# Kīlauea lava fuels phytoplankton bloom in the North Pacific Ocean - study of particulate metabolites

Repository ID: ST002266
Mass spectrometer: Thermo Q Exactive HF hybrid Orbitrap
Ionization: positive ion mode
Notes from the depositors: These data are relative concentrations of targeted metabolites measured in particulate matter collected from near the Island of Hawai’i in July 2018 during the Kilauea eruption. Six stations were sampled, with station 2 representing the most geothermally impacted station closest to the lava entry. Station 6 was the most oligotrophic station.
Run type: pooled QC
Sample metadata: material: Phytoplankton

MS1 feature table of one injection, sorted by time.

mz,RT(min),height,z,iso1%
120.0238,4.80,3.8e5,-,-
166.0802,4.80,7.1e4,-,-
156.9907,4.80,2.6e5,-,-
188.5634,4.80,1.9e5,-,-
111.5221,4.80,4.5e4,-,-
229.1639,4.81,4.5e4,-,-
144.9679,4.82,3.4e4,-,-
99.0141,4.84,4.0e4,-,-
141.9834,4.84,7.0e4,-,-
112.0375,4.85,3.4e4,-,-
171.1015,4.85,3.1e4,-,-
227.9827,4.86,1.9e5,-,-
123.0458,4.86,8.4e4,-,-
578.3387,4.86,5.3e4,-,-
207.9854,4.86,3.1e4,-,-
111.0206,4.87,6.2e5,-,-
157.0859,4.87,3.5e4,-,-
101.9847,4.87,9.6e4,-,-
113.1076,4.89,6.3e4,-,-
99.0140,4.89,3.8e4,-,-
318.1876,4.89,3.3e4,-,-
597.4212,4.89,2.0e5,1,32
102.0421,4.89,3.8e4,-,-
144.9963,4.89,3.5e4,-,-
123.0458,4.90,7.3e4,-,-
103.9559,4.90,2.9e5,-,-
111.5380,4.90,4.7e4,-,-
156.9907,4.91,2.6e5,-,-
111.5222,4.91,6.1e4,-,-
119.0855,4.91,3.1e4,-,-
548.2721,4.92,1.1e5,1,24
134.0902,4.92,2.7e5,-,-
279.2068,4.92,1.3e5,-,-
212.1646,4.92,5.0e4,-,-
99.0139,4.93,4.2e4,-,-
307.0850,4.94,3.2e4,-,-
182.1083,4.95,6.5e5,1,5
144.0430,4.95,1.0e5,-,-
342.1287,4.95,6.3e4,-,-
317.0747,4.95,4.0e4,-,-
333.1187,4.95,3.6e4,-,-
133.0841,4.96,5.9e5,-,-
171.5680,4.96,5.2e5,2,12
151.0547,4.96,4.7e5,2,16
265.0545,4.96,1.9e5,1,16
188.5635,4.96,1.7e5,-,-
301.1021,4.96,1.1e5,-,-
160.0600,4.96,8.1e4,-,-
172.0695,4.96,7.4e4,-,-
151.5564,4.96,6.7e4,-,-
277.0558,4.96,5.1e4,-,-
198.1287,4.96,4.4e4,-,-
226.1599,4.96,3.0e4,-,-
135.0966,4.96,6.9e5,1,12
180.0959,4.96,4.7e5,-,-
306.0811,4.96,2.4e5,-,-
296.0524,4.96,1.1e5,-,-
111.5221,4.96,6.4e4,-,-
122.0889,4.96,6.4e4,-,-
99.0140,4.96,4.5e4,-,-
150.5516,4.96,4.0e4,-,-
90.5074,4.96,3.9e4,-,-
298.0494,4.96,3.7e4,-,-
292.0921,4.96,3.6e4,-,-
358.0429,4.96,3.4e4,-,-
151.0915,4.97,9.9e4,-,-
171.0648,4.97,4.0e4,-,-
132.0778,4.97,3.9e4,-,-
163.5791,4.97,3.5e4,-,-
390.0335,4.97,3.3e4,-,-
237.0826,4.97,3.2e4,-,-
595.4057,4.99,3.8e4,-,-
171.1015,4.99,3.2e4,-,-
94.5471,5.00,6.1e4,-,-
157.0859,5.00,3.2e4,-,-
123.0458,5.00,8.8e4,-,-
608.3857,5.01,1.4e5,1,27
313.1546,5.01,3.0e4,-,-
111.0206,5.02,6.2e5,-,-
550.3257,5.02,3.3e4,-,-
156.9907,5.02,2.6e5,-,-
222.6205,5.02,5.3e4,-,-
102.0258,5.03,4.1e4,-,-
197.0202,5.03,3.0e4,-,-
111.5220,5.03,5.3e4,-,-
158.0029,5.04,6.8e5,-,-
172.9963,5.04,3.5e4,-,-
123.0458,5.05,1.1e5,-,-
190.9827,5.05,3.7e4,-,-
188.5634,5.06,2.2e5,-,-
213.2835,5.06,3.2e4,-,-
158.0029,5.07,7.0e5,-,-
99.0141,5.07,3.8e4,-,-
432.0571,5.07,3.1e4,-,-
156.9907,5.08,2.5e5,-,-
216.0960,5.08,9.1e4,-,-
274.0896,5.08,3.7e4,-,-
120.0238,5.08,3.0e5,-,-
622.3645,5.09,3.5e4,-,-
167.5484,5.10,8.3e4,-,-
